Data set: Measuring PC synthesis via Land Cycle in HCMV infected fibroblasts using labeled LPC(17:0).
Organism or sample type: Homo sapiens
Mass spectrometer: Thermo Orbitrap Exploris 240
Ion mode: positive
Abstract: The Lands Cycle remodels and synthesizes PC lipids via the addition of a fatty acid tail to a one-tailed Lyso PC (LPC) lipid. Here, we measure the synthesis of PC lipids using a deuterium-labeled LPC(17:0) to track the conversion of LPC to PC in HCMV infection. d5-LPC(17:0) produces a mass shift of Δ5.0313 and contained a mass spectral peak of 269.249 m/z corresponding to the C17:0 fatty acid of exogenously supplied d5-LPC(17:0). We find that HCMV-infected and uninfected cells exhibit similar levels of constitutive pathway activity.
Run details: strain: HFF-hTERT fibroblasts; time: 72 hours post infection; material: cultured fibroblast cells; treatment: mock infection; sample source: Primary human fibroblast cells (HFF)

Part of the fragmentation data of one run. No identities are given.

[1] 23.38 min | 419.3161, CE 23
|m/z (Th)|Abund|
|:-:|:-:|
|88.9786|72|
|139.0288|76|
|146.0118|75|
|173.1528|76|
|216.8821|77|
|248.1068|73|
|248.1228|74|
|282.9046|100|

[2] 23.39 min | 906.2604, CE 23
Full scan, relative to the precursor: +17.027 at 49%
|m/z (Th)|Abund|
|:-:|:-:|
|177.1067|39|
|327.8879|45|
|349.6568|45|
|355.0700|100|
|359.0285|49|
|428.3794|41|
|429.0902|91|
|557.8530|42|
|728.7114|44|
|819.6563|48|

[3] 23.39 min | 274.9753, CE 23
|m/z (Th)|Abund|
|:-:|:-:|
|91.0380|100|
|120.9305|97|

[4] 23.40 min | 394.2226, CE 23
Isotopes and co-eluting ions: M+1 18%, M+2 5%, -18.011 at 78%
|m/z (Th)|Abund|
|:-:|:-:|
|67.0435|97|
|69.9073|73|
|169.9075|100|

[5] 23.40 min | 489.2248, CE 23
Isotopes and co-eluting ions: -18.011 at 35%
|m/z (Th)|Abund|
|:-:|:-:|
|117.0299|9|
|224.1171|10|
|409.3660|11|
|466.9270|9|
|489.2242|100|

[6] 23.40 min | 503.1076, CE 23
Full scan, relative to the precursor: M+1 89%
|m/z (Th)|Abund|
|:-:|:-:|
|60.0762|18|
|60.9267|17|
|80.9919|18|
|89.0179|17|
|99.8579|17|
|149.0453|21|
|281.0503|26|
|294.7694|18|
|299.0617|100|
|415.0368|50|

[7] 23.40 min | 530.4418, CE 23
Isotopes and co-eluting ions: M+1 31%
|m/z (Th)|Abund|
|:-:|:-:|
|57.0732|87|
|58.9373|97|
|62.0491|93|
|299.1521|100|

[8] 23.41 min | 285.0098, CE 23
|m/z (Th)|Abund|
|:-:|:-:|
|69.0713|91|
|281.1388|100|

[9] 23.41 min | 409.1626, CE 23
|m/z (Th)|Abund|
|:-:|:-:|
|99.9965|27|
|208.8623|23|
|229.8876|24|
|245.7336|26|
|245.9717|25|
|269.9173|28|
|409.1623|100|

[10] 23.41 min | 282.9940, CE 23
|m/z (Th)|Abund|
|:-:|:-:|
|52.6594|88|
|53.2404|88|
|54.6673|83|
|55.8895|79|
|56.1807|81|
|56.8057|85|
|65.1745|85|
|65.4632|92|
|72.3807|84|
|80.1052|97|
|85.8860|100|
|97.3998|95|
|98.3423|88|

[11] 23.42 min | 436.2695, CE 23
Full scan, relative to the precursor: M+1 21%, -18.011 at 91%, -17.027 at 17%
|m/z (Th)|Abund|
|:-:|:-:|
|84.9615|98|
|85.8826|90|
|139.0496|84|
|164.0398|100|
|166.0640|85|
|232.9369|85|

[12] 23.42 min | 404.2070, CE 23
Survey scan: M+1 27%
|m/z (Th)|Abund|
|:-:|:-:|
|57.9380|97|
|108.3368|100|
|114.8766|96|
|241.0803|89|
|284.4449|84|

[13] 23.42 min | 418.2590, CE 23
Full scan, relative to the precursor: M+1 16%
|m/z (Th)|Abund|
|:-:|:-:|
|64.0072|76|
|76.0104|94|
|188.1011|83|
|204.2354|87|
|350.8927|100|

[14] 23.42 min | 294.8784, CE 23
|m/z (Th)|Abund|
|:-:|:-:|
|50.5578|67|
|60.5026|56|
|64.1491|55|
|85.0579|55|
|101.3199|57|
|164.9206|100|

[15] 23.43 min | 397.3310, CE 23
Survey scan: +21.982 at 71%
|m/z (Th)|Abund|
|:-:|:-:|
|51.0364|20|
|71.0524|23|
|86.8966|22|
|323.9922|26|
|397.3314|100|

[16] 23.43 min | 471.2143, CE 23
|m/z (Th)|Abund|
|:-:|:-:|
|57.9942|36|
|76.9944|31|
|98.9720|33|
|244.2664|31|
|244.2831|32|
|317.7421|30|
|366.8776|34|
|471.2150|100|

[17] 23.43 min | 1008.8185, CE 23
|m/z (Th)|Abund|
|:-:|:-:|
|107.9670|64|
|142.8364|52|
|202.0656|100|
|338.8335|49|
|355.4107|58|
|576.3787|58|
|871.4523|71|

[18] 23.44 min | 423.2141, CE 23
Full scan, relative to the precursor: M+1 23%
|m/z (Th)|Abund|
|:-:|:-:|
|109.8675|8|
|109.9555|7|
|277.8654|7|
|332.3015|7|
|406.0930|8|
|423.2145|100|

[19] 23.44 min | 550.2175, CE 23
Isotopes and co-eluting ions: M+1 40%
|m/z (Th)|Abund|
|:-:|:-:|
|80.9562|100|
|123.1556|78|
|385.7959|97|
|484.8353|100|

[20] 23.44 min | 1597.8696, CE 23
|m/z (Th)|Abund|
|:-:|:-:|
|152.4800|82|
|184.3567|76|
|191.7765|91|
|205.6226|81|
|241.7488|72|
|300.9792|75|
|396.5252|72|
|427.3119|87|
|489.6765|73|
|843.3303|100|
|1148.6189|88|
|1198.5652|95|
|1290.0236|90|

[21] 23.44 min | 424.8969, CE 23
|m/z (Th)|Abund|
|:-:|:-:|
|91.0555|91|
|332.2181|99|
|384.3025|100|

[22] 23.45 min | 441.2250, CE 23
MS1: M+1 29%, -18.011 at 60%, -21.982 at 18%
|m/z (Th)|Abund|
|:-:|:-:|
|59.9279|4|
|357.7382|5|
|441.2249|100|

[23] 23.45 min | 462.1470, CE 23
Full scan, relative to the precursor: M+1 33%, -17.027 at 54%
|m/z (Th)|Abund|
|:-:|:-:|
|101.0749|73|
|107.1377|82|
|150.1973|85|
|289.2706|95|
|354.9369|100|
|457.4168|85|

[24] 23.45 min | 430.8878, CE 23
|m/z (Th)|Abund|
|:-:|:-:|
|57.0732|39|
|64.0253|43|
|70.0516|43|
|133.1462|37|
|284.1701|43|
|361.0273|100|
|363.9150|42|
|417.0835|48|

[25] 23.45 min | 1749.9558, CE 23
|m/z (Th)|Abund|
|:-:|:-:|
|182.1883|77|
|289.8111|80|
|291.4665|86|
|297.7391|76|
|391.6008|93|
|548.9991|86|
|649.2001|92|
|924.9469|100|

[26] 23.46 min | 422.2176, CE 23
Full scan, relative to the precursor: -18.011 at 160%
|m/z (Th)|Abund|
|:-:|:-:|
|51.6165|79|
|56.7487|76|
|60.2298|79|
|61.5138|87|
|98.9948|87|
|101.2064|86|
|102.3649|94|
|106.4856|79|
|113.2072|100|
|211.9993|86|
|235.0748|87|
|237.4847|80|
|242.7118|95|

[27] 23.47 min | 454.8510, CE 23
|m/z (Th)|Abund|
|:-:|:-:|
|51.0670|89|
|53.9918|100|
|83.9116|94|
|135.1489|98|
|252.8882|96|

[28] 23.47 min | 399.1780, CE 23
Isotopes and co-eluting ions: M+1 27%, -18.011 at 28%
|m/z (Th)|Abund|
|:-:|:-:|
|50.2211|2|
|54.0941|3|
|56.1924|3|
|72.8581|2|
|95.2608|2|
|98.5336|2|
|107.7841|2|
|109.6296|2|
|111.8899|2|
|145.2619|2|
|158.3110|3|
|179.8809|2|
|250.7061|2|
|270.4450|2|
|318.6313|3|
|399.1780|100|

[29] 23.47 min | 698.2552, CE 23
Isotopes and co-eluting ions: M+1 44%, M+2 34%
|m/z (Th)|Abund|
|:-:|:-:|
|80.9480|39|
|121.9412|37|
|141.0212|35|
|143.8913|39|
|149.1820|37|
|221.0844|42|
|239.0949|45|
|295.1033|99|
|369.1223|100|
|372.2582|37|

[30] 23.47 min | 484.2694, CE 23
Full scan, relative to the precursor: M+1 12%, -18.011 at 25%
|m/z (Th)|Abund|
|:-:|:-:|
|69.9978|52|
|80.0863|52|
|102.0652|56|
|202.0656|100|
|266.7903|58|
|307.7880|51|
|484.2732|72|
